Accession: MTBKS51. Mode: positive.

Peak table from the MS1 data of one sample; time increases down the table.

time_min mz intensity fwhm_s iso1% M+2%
17.74 453.408 1.5e2 17 - -
17.74 657.551 1.5e2 3 - -
17.74 627.540 1.4e2 7 - -
17.74 641.542 1.4e2 11 - -
17.74 407.330 1.3e2 12 - -
17.74 692.670 1.3e2 6 - -
17.74 703.537 1.2e2 21 - -
17.74 470.459 1.2e2 6 - -
17.74 442.433 9.6e1 6 - -
17.74 460.377 8.5e1 4 - -
17.74 393.312 8.1e1 11 - -
17.74 575.399 6.8e1 5 - -
17.74 444.345 6.6e1 13 - -
17.74 381.321 6.4e1 13 - -
17.74 352.300 5.8e1 8 - -
17.75 678.663 1.5e2 8 - -
17.75 467.425 1.4e2 24 - -
17.75 501.405 1.3e2 26 - -
17.75 447.355 1.2e2 10 - -
17.75 704.681 1.1e2 7 - -
17.75 661.614 1.1e2 6 - -
17.75 541.434 9.8e1 11 - -
17.75 659.501 9.7e1 9 - -
17.75 702.675 9.5e1 3 - -
17.75 677.650 9.1e1 4 - -
17.75 570.583 8.3e1 12 - -
17.75 673.521 7.6e1 4 - -
17.75 791.593 6.6e1 3 - -
17.75 514.523 6.5e1 12 - -
17.75 720.715 6.2e1 4 - -
17.76 463.391 1.6e2 79 - -
17.76 595.584 1.6e2 3 - -
17.76 612.524 1.6e2 6 - -
17.76 527.425 1.5e2 8 - -
17.76 450.399 1.5e2 7 - -
17.76 626.545 1.5e2 3 - -
17.76 647.599 1.5e2 4 - -
17.76 449.375 1.4e2 7 - -
17.76 461.378 1.4e2 7 - -
17.76 613.525 1.3e2 6 - -
17.76 497.473 1.2e2 16 - -
17.76 655.555 1.2e2 7 - -
17.76 435.360 1.1e2 8 - -
17.76 583.586 1.0e2 12 - -
17.76 667.558 8.6e1 7 - -
17.76 405.316 7.7e1 9 - -
17.76 469.346 6.9e1 4 - -
17.76 789.603 5.8e1 4 - -
17.76 676.513 5.7e1 4 - -
17.76 906.688 5.6e1 5 - -
17.77 419.330 1.5e2 16 - -
17.77 366.316 1.5e2 41 - -
17.77 599.511 1.4e2 2 - -
17.77 421.346 1.4e2 28 - -
17.77 658.502 1.4e2 8 - -
17.77 597.491 1.2e2 4 - -
17.77 423.355 1.2e2 30 - -
17.77 434.362 1.2e2 3 - -
17.77 661.629 1.1e2 16 - -
17.77 383.331 6.3e1 14 - -
17.77 215.127 5.7e1 14 - -
17.77 906.710 5.3e1 6 - -
17.77 645.593 1.1e2 6 - -
17.77 746.566 1.1e2 16 - -
17.77 457.349 8.2e1 4 - -
17.77 716.690 8.0e1 5 - -
17.77 432.346 6.6e1 2 - -
17.78 433.343 1.4e2 18 - -
17.78 671.575 1.3e2 6 - -
17.80 687.612 1.4e2 4 - -
17.80 482.820 1.0e2 6 - -
17.81 114.020 1.2e2 2 - -
17.82 375.790 9.1e1 2 - -
17.83 270.887 1.4e2 4 - -
17.83 137.972 7.8e1 6 - -
17.83 148.938 8.4e1 3 - -
17.83 429.754 7.1e1 2 - -
17.83 135.929 6.3e1 2 - -
17.84 267.835 5.6e1 2 - -
17.84 396.760 3.3e1 4 - -
17.85 158.006 1.4e2 12 - -
17.85 130.011 9.7e1 9 - -
17.85 126.968 6.0e1 4 - -
17.86 241.886 1.3e2 6 - -
17.86 277.863 1.2e2 8 - -
17.86 199.986 8.6e1 4 - -
17.86 165.988 6.7e1 5 - -
17.87 306.875 5.8e1 4 - -
17.87 250.975 4.6e1 2 - -
17.87 282.911 3.2e1 6 - -
17.88 253.838 6.6e1 5 - -
17.88 123.960 5.7e1 8 - -
17.88 512.812 5.5e1 5 - -
17.88 420.787 4.2e1 4 - -
17.88 303.884 1.6e2 12 - -
17.88 169.981 1.0e2 13 - -
17.88 110.522 8.5e1 14 - -
17.88 305.880 6.2e1 6 - -
17.88 163.995 5.6e1 9 - -
17.88 421.793 3.8e1 3 - -
17.88 117.938 3.4e1 32 - -
17.89 275.889 1.0e2 16 - -
17.89 155.989 7.3e1 6 - -
17.89 180.995 4.9e1 5 - -
17.89 307.877 4.4e1 6 - -
17.89 409.789 3.4e1 5 - -
17.90 102.015 5.9e1 23 - -
17.90 246.937 3.3e1 8 - -
17.91 171.996 1.1e2 15 - -
17.91 254.860 7.6e1 9 - -
17.91 138.998 7.1e1 10 - -
17.91 105.967 4.7e1 4 - -
17.91 416.778 3.3e1 3 - -
17.92 297.881 1.5e2 11 - -
17.92 109.022 5.0e1 13 - -
17.92 509.702 3.6e1 3 - -
17.92 244.868 3.4e1 4 - -
17.92 230.881 3.4e1 9 - -
17.93 125.966 5.6e1 10 - -
17.94 408.783 1.4e2 16 - -
17.94 125.961 6.8e1 6 - -
17.94 153.003 6.4e1 9 - -
17.94 127.969 4.3e1 8 - -
17.94 176.976 4.1e1 7 - -
17.94 597.636 4.1e1 7 - -
17.94 140.999 3.5e1 11 - -
17.94 288.889 7.7e1 3 - -
17.95 247.945 7.2e1 6 - -
17.95 263.870 6.7e1 13 - -
17.95 404.804 4.6e1 9 - -
17.95 137.972 3.5e1 3 - -
17.96 147.972 1.4e2 14 - -
17.96 201.003 5.0e1 7 - -
17.96 223.991 4.6e1 3 - -
17.97 361.789 4.5e1 10 - -
17.97 406.789 3.8e1 5 - -
17.98 361.795 4.3e1 11 - -
17.98 129.961 3.8e1 5 - -
17.98 247.866 3.4e1 12 - -
17.99 285.891 8.3e1 6 - -
17.99 143.966 8.1e1 12 - -
17.99 247.944 6.8e1 7 - -
17.99 509.709 5.5e1 7 - -
17.99 260.881 4.9e1 8 - -
17.99 114.969 1.2e2 24 - -
17.99 480.713 7.9e1 13 - -
17.99 481.717 5.1e1 11 - -
17.99 289.888 4.3e1 5 - -
17.99 146.979 4.2e1 9 - -
17.99 131.975 4.2e1 16 - -
18.00 259.888 1.1e2 10 - -
18.00 318.795 6.9e1 8 - -
18.00 298.880 3.7e1 4 - -
18.01 318.791 7.6e1 12 - -
18.01 276.899 6.8e1 4 - -
18.01 190.981 3.3e1 5 - -
18.02 126.968 5.2e1 17 - -
18.04 304.891 7.6e1 8 - -
18.04 260.878 4.7e1 7 - -
18.05 285.895 6.4e1 4 - -
18.07 143.962 8.5e1 21 - -
18.09 140.959 4.8e1 3 - -
18.10 112.962 4.5e1 9 - -
18.10 480.716 3.7e1 5 - -
18.11 299.891 4.6e1 3 - -
18.15 139.965 7.6e1 5 - -
18.16 159.970 1.1e2 11 - -
18.16 295.875 4.3e1 3 - -
18.22 246.862 1.1e2 11 - -
18.22 276.896 3.7e1 3 - -
18.24 158.004 6.7e1 13 - -
18.25 258.884 1.2e2 13 - -
18.27 182.985 1.0e2 5 - -
18.28 263.863 3.4e1 13 - -
18.32 186.960 7.2e1 10 - -
18.38 287.888 3.3e1 3 - -
18.43 143.963 6.0e1 12 - -
18.44 158.005 5.3e1 17 - -
18.51 182.976 4.9e1 7 - -
18.51 114.967 3.3e1 8 - -
18.53 258.886 3.9e1 5 - -
18.54 145.935 4.6e1 6 - -
18.57 128.955 6.7e1 4 14 -
18.60 146.941 4.3e1 13 - -
18.67 258.879 3.5e1 5 - -
18.71 186.960 4.4e1 6 - -
18.80 146.939 6.0e1 15 - -
18.82 186.960 3.3e1 5 - -
18.87 145.932 5.5e1 11 - -
18.94 146.941 4.9e1 3 - -
18.95 145.935 5.4e1 5 - -
18.98 146.938 5.3e1 4 - -
19.03 146.939 5.9e1 12 - -
19.10 107.952 4.5e1 37 - -
19.12 106.993 3.3e1 11 - -
19.14 145.932 5.3e1 10 - -
19.16 100.934 3.4e1 38 15 -
19.17 163.940 3.2e1 4 - -
19.25 128.953 5.7e1 14 15 -
19.32 145.930 4.9e1 5 - -
